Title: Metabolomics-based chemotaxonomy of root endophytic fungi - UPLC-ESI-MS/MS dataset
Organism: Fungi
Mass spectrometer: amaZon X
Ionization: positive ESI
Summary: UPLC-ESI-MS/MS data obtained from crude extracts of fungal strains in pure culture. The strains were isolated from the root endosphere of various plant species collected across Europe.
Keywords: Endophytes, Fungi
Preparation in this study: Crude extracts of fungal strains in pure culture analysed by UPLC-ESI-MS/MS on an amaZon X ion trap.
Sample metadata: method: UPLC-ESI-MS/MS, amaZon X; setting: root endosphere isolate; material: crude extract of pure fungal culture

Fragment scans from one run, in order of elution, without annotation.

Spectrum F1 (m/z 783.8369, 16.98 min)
(527.1892 999)
(528.2395 313)
(599.3704 310)
(501.2394 244)
(577.3926 75)
(529.2012 74)
(600.4099 64)
(766.5287 55)
(503.1637 46)
(558.4594 42)
(629.6471 40)

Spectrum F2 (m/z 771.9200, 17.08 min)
(515.1901 999)
(599.3507 669)
(489.1693 575)
(516.1171 308)
(600.5085 182)
(490.0857 177)
(600.2192 150)
(516.2419 121)
(548.9569 109)
(754.6599 95)
(493.1781 91)
(517.2261 82)
(690.1467 79)
(689.1470 66)

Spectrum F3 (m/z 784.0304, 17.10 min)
(527.2416 999)
(501.1899 534)
(528.2228 411)
(599.4438 355)
(766.6358 206)
(502.1397 145)
(577.4828 122)
(600.4169 95)
(748.4596 85)
(643.5531 65)
(487.0529 62)
(635.2723 61)
(765.4478 52)
(578.3694 44)

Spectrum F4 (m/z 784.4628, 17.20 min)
(527.1465 999)
(767.5591 464)
(766.6174 315)
(577.3981 296)
(509.1257 286)
(765.4604 244)
(510.1781 213)
(459.2097 212)
(501.2675 209)
(599.3671 206)
(716.5842 170)
(528.0872 168)
(600.4313 168)
(700.8824 152)

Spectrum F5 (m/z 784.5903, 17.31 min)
(523.1156 999)
(527.2667 987)
(403.1469 845)
(726.5231 643)
(643.4292 632)
(750.6790 593)
(538.4905 585)
(649.1154 533)
(702.7874 533)
(499.0228 478)
(579.9612 470)
(669.2712 450)
(767.1466 442)
(599.6166 391)

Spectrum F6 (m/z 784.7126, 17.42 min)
(501.2615 999)
(767.7297 795)
(377.0841 728)
(599.4056 628)
(474.1469 607)
(747.3973 597)
(527.0973 561)
(578.6164 544)
(541.9600 498)
(766.5845 448)
(504.0839 427)
(765.6171 416)
(502.0675 377)
(600.3910 375)

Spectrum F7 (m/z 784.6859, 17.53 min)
(527.1276 999)
(599.4282 675)
(528.1937 531)
(439.5226 476)
(683.1152 391)
(719.8032 296)
(318.0215 289)
(577.5214 263)
(503.4588 235)
(529.0538 226)
(765.4349 216)
(502.1782 178)
(600.3967 173)
(702.7427 154)

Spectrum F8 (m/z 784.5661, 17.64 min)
(527.2938 999)
(765.4855 416)
(723.6782 278)
(676.3658 269)
(703.0214 193)
(527.4268 193)
(599.1833 183)
(464.0840 132)
(663.2080 98)
(746.8636 58)
(525.6433 48)
